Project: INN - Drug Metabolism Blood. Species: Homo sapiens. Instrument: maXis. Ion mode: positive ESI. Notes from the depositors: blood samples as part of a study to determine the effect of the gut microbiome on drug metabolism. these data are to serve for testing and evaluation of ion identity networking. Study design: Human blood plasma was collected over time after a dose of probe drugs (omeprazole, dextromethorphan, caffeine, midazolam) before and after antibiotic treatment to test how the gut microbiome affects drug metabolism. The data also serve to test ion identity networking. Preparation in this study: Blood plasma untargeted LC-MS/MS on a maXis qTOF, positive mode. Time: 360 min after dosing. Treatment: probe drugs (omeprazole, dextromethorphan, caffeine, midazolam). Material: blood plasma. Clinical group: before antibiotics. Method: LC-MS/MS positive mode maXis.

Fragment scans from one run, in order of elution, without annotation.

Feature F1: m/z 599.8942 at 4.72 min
peak_mz:599.894, i:100
peak_mz:321.240, i:20
peak_mz:506.980, i:15
peak_mz:532.825, i:14
peak_mz:297.235, i:13
peak_mz:470.249, i:13
peak_mz:523.171, i:13
peak_mz:103.075, i:12
peak_mz:578.021, i:12
peak_mz:549.340, i:11
peak_mz:570.369, i:11
peak_mz:287.148, i:11
peak_mz:425.929, i:11
peak_mz:596.381, i:11

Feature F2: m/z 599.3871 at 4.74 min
peak_mz:599.383, i:100
peak_mz:339.285, i:16
peak_mz:596.382, i:14
peak_mz:315.188, i:12
peak_mz:313.154, i:11
peak_mz:155.063, i:10
peak_mz:443.697, i:10
peak_mz:446.754, i:9
peak_mz:423.926, i:9
peak_mz:578.346, i:9
peak_mz:366.838, i:8
peak_mz:503.316, i:8
peak_mz:89.060, i:8
peak_mz:254.081, i:8

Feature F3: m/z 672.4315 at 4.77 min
peak_mz:672.436, i:100
peak_mz:464.302, i:19
peak_mz:87.046, i:14
peak_mz:186.119, i:14
peak_mz:133.091, i:11
peak_mz:317.716, i:11
peak_mz:380.327, i:11
peak_mz:670.411, i:11
peak_mz:235.067, i:10
peak_mz:191.124, i:10
peak_mz:516.622, i:10
peak_mz:530.745, i:10
peak_mz:87.079, i:9
peak_mz:609.721, i:9

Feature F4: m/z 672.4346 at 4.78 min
peak_mz:672.435, i:100
peak_mz:518.968, i:20
peak_mz:331.220, i:16
peak_mz:649.207, i:16
peak_mz:661.438, i:13
peak_mz:669.950, i:13
peak_mz:217.181, i:12
peak_mz:146.907, i:12
peak_mz:101.100, i:11
peak_mz:212.070, i:10
peak_mz:355.166, i:10
peak_mz:503.242, i:10
peak_mz:357.152, i:10
peak_mz:369.133, i:9

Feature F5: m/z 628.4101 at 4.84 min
peak_mz:628.408, i:100
peak_mz:89.052, i:11
peak_mz:589.825, i:10
peak_mz:172.110, i:10
peak_mz:191.127, i:9
peak_mz:281.822, i:9
peak_mz:455.342, i:8
peak_mz:464.334, i:8
peak_mz:490.948, i:8
peak_mz:392.301, i:8
peak_mz:189.151, i:7
peak_mz:215.138, i:7
peak_mz:525.374, i:7
peak_mz:299.136, i:7

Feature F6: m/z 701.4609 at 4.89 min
peak_mz:701.457, i:100
peak_mz:321.235, i:17
peak_mz:133.090, i:15
peak_mz:107.968, i:12
peak_mz:428.175, i:11
peak_mz:529.650, i:11
peak_mz:606.655, i:11
peak_mz:698.973, i:11
peak_mz:201.089, i:10
peak_mz:632.966, i:10
peak_mz:199.003, i:9
peak_mz:343.204, i:9
peak_mz:447.712, i:9
peak_mz:698.454, i:9

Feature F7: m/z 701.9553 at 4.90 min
peak_mz:701.961, i:100
peak_mz:189.113, i:38
peak_mz:210.063, i:33
peak_mz:250.890, i:33
peak_mz:87.077, i:31
peak_mz:433.026, i:31
peak_mz:326.797, i:30
peak_mz:545.392, i:30
peak_mz:353.170, i:29
peak_mz:326.124, i:27
peak_mz:699.017, i:26
peak_mz:231.064, i:26
peak_mz:279.203, i:26
peak_mz:235.194, i:24

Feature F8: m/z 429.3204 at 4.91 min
peak_mz:429.323, i:100
peak_mz:311.293, i:24
peak_mz:149.134, i:12
peak_mz:363.827, i:11
peak_mz:177.057, i:11
peak_mz:167.992, i:10
peak_mz:409.294, i:10
peak_mz:235.067, i:9
peak_mz:350.714, i:9
peak_mz:317.252, i:8
peak_mz:188.005, i:8
peak_mz:413.338, i:8
peak_mz:373.312, i:8
peak_mz:331.936, i:7

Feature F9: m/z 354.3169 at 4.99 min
peak_mz:331.301, i:100
peak_mz:313.292, i:45
peak_mz:354.316, i:28
peak_mz:117.076, i:26
peak_mz:314.294, i:20
peak_mz:131.087, i:15
peak_mz:77.007, i:12
peak_mz:296.280, i:12
peak_mz:284.005, i:11
peak_mz:331.265, i:11
peak_mz:93.035, i:10
peak_mz:99.070, i:10
peak_mz:350.323, i:10
peak_mz:205.161, i:10

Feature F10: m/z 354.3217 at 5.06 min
peak_mz:331.302, i:100
peak_mz:354.321, i:69
peak_mz:332.310, i:31
peak_mz:313.290, i:21
peak_mz:131.089, i:13
peak_mz:295.284, i:13
peak_mz:322.687, i:13
peak_mz:95.013, i:12
peak_mz:350.319, i:12
peak_mz:245.230, i:9
peak_mz:349.321, i:9
peak_mz:117.073, i:8
peak_mz:285.162, i:8
peak_mz:268.248, i:8

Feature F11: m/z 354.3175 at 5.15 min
peak_mz:331.304, i:100
peak_mz:296.279, i:21
peak_mz:313.287, i:20
peak_mz:177.167, i:17
peak_mz:295.280, i:17
peak_mz:314.295, i:16
peak_mz:354.322, i:16
peak_mz:332.301, i:14
peak_mz:95.013, i:13
peak_mz:201.044, i:12
peak_mz:243.206, i:12
peak_mz:352.237, i:11
peak_mz:254.880, i:10
peak_mz:75.024, i:10

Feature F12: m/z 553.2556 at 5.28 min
peak_mz:553.263, i:100
peak_mz:550.635, i:45
peak_mz:551.632, i:32
peak_mz:551.320, i:16
peak_mz:147.103, i:13
peak_mz:525.113, i:13
peak_mz:189.172, i:13
peak_mz:226.111, i:12
peak_mz:419.186, i:12
peak_mz:277.148, i:10
peak_mz:498.202, i:10
peak_mz:381.293, i:10
peak_mz:477.004, i:10
peak_mz:312.135, i:9

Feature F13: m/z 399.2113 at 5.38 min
peak_mz:399.214, i:100
peak_mz:369.283, i:20
peak_mz:345.992, i:15
peak_mz:379.305, i:12
peak_mz:156.159, i:10
peak_mz:147.079, i:10
peak_mz:397.325, i:10
peak_mz:158.986, i:9
peak_mz:242.883, i:8
peak_mz:249.230, i:8
peak_mz:264.277, i:8
peak_mz:329.158, i:8
peak_mz:347.250, i:7
peak_mz:163.960, i:7

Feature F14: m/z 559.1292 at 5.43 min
peak_mz:559.130, i:100
peak_mz:301.215, i:14
peak_mz:557.390, i:13
peak_mz:283.191, i:11
peak_mz:339.262, i:11
peak_mz:282.177, i:9
peak_mz:372.097, i:9
peak_mz:357.068, i:8
peak_mz:503.407, i:8
peak_mz:224.074, i:6
peak_mz:525.310, i:6
peak_mz:552.564, i:6
peak_mz:179.921, i:6
peak_mz:227.051, i:6

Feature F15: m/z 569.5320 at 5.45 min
peak_mz:569.534, i:100
peak_mz:567.411, i:15
peak_mz:535.326, i:14
peak_mz:550.446, i:11
peak_mz:566.572, i:11
peak_mz:115.083, i:10
peak_mz:553.559, i:8
peak_mz:452.837, i:8
peak_mz:553.434, i:8
peak_mz:552.527, i:8
peak_mz:249.229, i:8
peak_mz:564.769, i:8
peak_mz:180.076, i:7
peak_mz:401.137, i:7

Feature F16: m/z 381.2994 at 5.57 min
peak_mz:381.300, i:100
peak_mz:379.254, i:6
peak_mz:109.095, i:6
peak_mz:339.185, i:6
peak_mz:338.172, i:5
peak_mz:316.221, i:4
peak_mz:184.072, i:4
peak_mz:300.168, i:4
peak_mz:137.132, i:4
peak_mz:341.889, i:3
peak_mz:213.817, i:3

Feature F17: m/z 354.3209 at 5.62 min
peak_mz:331.303, i:100
peak_mz:313.298, i:50
peak_mz:332.304, i:49
peak_mz:354.325, i:35
peak_mz:99.061, i:15
peak_mz:113.076, i:14
peak_mz:77.003, i:9
peak_mz:349.320, i:9
peak_mz:131.085, i:8
peak_mz:314.288, i:7
peak_mz:333.300, i:7
peak_mz:79.000, i:7
peak_mz:330.891, i:7
peak_mz:89.038, i:6

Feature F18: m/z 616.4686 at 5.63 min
peak_mz:613.443, i:100
peak_mz:540.011, i:91
peak_mz:281.247, i:89
peak_mz:616.463, i:64
peak_mz:450.203, i:48
peak_mz:281.223, i:47
peak_mz:401.357, i:46
peak_mz:307.247, i:45
peak_mz:289.943, i:44
peak_mz:413.974, i:44
peak_mz:559.469, i:44
peak_mz:352.175, i:42
peak_mz:248.921, i:41
peak_mz:285.152, i:39

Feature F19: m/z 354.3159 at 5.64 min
peak_mz:331.306, i:100
peak_mz:354.318, i:55
peak_mz:313.291, i:50
peak_mz:332.306, i:45
peak_mz:314.301, i:32
peak_mz:147.081, i:17
peak_mz:296.279, i:14
peak_mz:187.137, i:14
peak_mz:295.284, i:14
peak_mz:117.078, i:13
peak_mz:131.088, i:11
peak_mz:329.296, i:10
peak_mz:97.101, i:10
peak_mz:191.135, i:10

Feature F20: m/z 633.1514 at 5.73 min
peak_mz:633.148, i:100
peak_mz:357.076, i:7
peak_mz:373.105, i:5
peak_mz:517.358, i:5
peak_mz:374.099, i:4
peak_mz:631.484, i:4
peak_mz:331.105, i:4
peak_mz:630.414, i:4
peak_mz:448.126, i:4
peak_mz:372.102, i:3
peak_mz:278.219, i:3
peak_mz:505.278, i:3
peak_mz:352.799, i:3
peak_mz:341.020, i:3

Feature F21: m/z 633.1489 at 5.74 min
peak_mz:633.152, i:100
peak_mz:373.098, i:13
peak_mz:225.069, i:7
peak_mz:357.075, i:7
peak_mz:447.124, i:6
peak_mz:223.068, i:5
peak_mz:89.061, i:4
peak_mz:372.102, i:4
peak_mz:356.077, i:4
peak_mz:630.079, i:4
peak_mz:224.085, i:4
peak_mz:359.030, i:3
peak_mz:371.093, i:3
peak_mz:265.081, i:3

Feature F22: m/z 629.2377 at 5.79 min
peak_mz:331.101, i:100
peak_mz:629.232, i:67
peak_mz:343.100, i:26
peak_mz:344.115, i:23
peak_mz:371.096, i:21
peak_mz:413.260, i:17
peak_mz:357.073, i:16
peak_mz:332.107, i:15
peak_mz:447.202, i:13
peak_mz:223.062, i:12
peak_mz:584.421, i:12
peak_mz:532.233, i:12
peak_mz:133.088, i:12
peak_mz:208.919, i:12

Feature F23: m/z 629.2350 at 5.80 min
peak_mz:331.102, i:100
peak_mz:629.236, i:60
peak_mz:332.108, i:22
peak_mz:371.108, i:20
peak_mz:373.097, i:12
peak_mz:355.128, i:12
peak_mz:343.101, i:12
peak_mz:171.016, i:11
peak_mz:287.188, i:11
peak_mz:569.285, i:10
peak_mz:626.388, i:10
peak_mz:281.083, i:10
peak_mz:334.089, i:10
peak_mz:315.102, i:9

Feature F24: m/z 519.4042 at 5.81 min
peak_mz:519.404, i:100
peak_mz:190.901, i:27
peak_mz:517.388, i:15
peak_mz:240.170, i:14
peak_mz:251.201, i:13
peak_mz:303.223, i:13
peak_mz:243.139, i:12
peak_mz:164.193, i:12
peak_mz:505.422, i:12
peak_mz:501.419, i:11
peak_mz:339.269, i:10
peak_mz:359.352, i:10
peak_mz:203.179, i:10
peak_mz:343.293, i:10

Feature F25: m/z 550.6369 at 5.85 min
peak_mz:550.630, i:100
peak_mz:446.711, i:10
peak_mz:204.177, i:9
peak_mz:281.128, i:8
peak_mz:298.342, i:8
peak_mz:249.030, i:8
peak_mz:156.077, i:8
peak_mz:251.203, i:8
peak_mz:275.277, i:7
peak_mz:284.807, i:7
peak_mz:371.114, i:7
peak_mz:217.018, i:7
peak_mz:487.441, i:7
peak_mz:383.297, i:6

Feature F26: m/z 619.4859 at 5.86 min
peak_mz:617.477, i:100
peak_mz:619.487, i:66
peak_mz:540.010, i:53
peak_mz:339.252, i:22
peak_mz:337.237, i:21
peak_mz:289.943, i:12
peak_mz:475.992, i:11
peak_mz:477.988, i:11
peak_mz:558.015, i:10
peak_mz:413.981, i:10
peak_mz:248.914, i:10
peak_mz:229.925, i:8
peak_mz:331.956, i:7
peak_mz:287.948, i:7

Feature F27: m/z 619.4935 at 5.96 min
peak_mz:619.491, i:100
peak_mz:339.251, i:24
peak_mz:617.476, i:21
peak_mz:540.013, i:11
peak_mz:477.992, i:5
peak_mz:340.252, i:5
peak_mz:331.950, i:4
peak_mz:341.261, i:4
peak_mz:616.473, i:4
peak_mz:190.902, i:3
peak_mz:494.006, i:3
peak_mz:246.923, i:3
peak_mz:337.242, i:2
peak_mz:558.018, i:2

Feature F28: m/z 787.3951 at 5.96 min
peak_mz:619.492, i:100
peak_mz:184.072, i:61
peak_mz:620.506, i:37
peak_mz:339.253, i:15
peak_mz:617.476, i:13
peak_mz:184.898, i:13
peak_mz:647.549, i:12
peak_mz:621.512, i:11
peak_mz:495.129, i:11
peak_mz:744.964, i:9
peak_mz:207.209, i:8
peak_mz:218.928, i:8
peak_mz:614.633, i:8
peak_mz:616.458, i:8

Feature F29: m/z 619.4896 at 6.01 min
peak_mz:619.491, i:100
peak_mz:339.251, i:12
peak_mz:540.011, i:11
peak_mz:617.476, i:10
peak_mz:436.985, i:4
peak_mz:455.999, i:4
peak_mz:190.897, i:4
peak_mz:287.952, i:4
peak_mz:89.061, i:4
peak_mz:339.210, i:3
peak_mz:254.932, i:3
peak_mz:342.776, i:3
peak_mz:560.523, i:3
peak_mz:478.984, i:3

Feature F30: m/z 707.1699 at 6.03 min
peak_mz:707.169, i:100
peak_mz:373.102, i:9
peak_mz:619.375, i:6
peak_mz:520.162, i:6
peak_mz:355.067, i:6
peak_mz:564.429, i:5
peak_mz:205.153, i:5
peak_mz:343.224, i:5
peak_mz:320.859, i:5
peak_mz:365.930, i:5
peak_mz:297.080, i:4
peak_mz:369.345, i:4
peak_mz:371.956, i:4
peak_mz:374.036, i:4
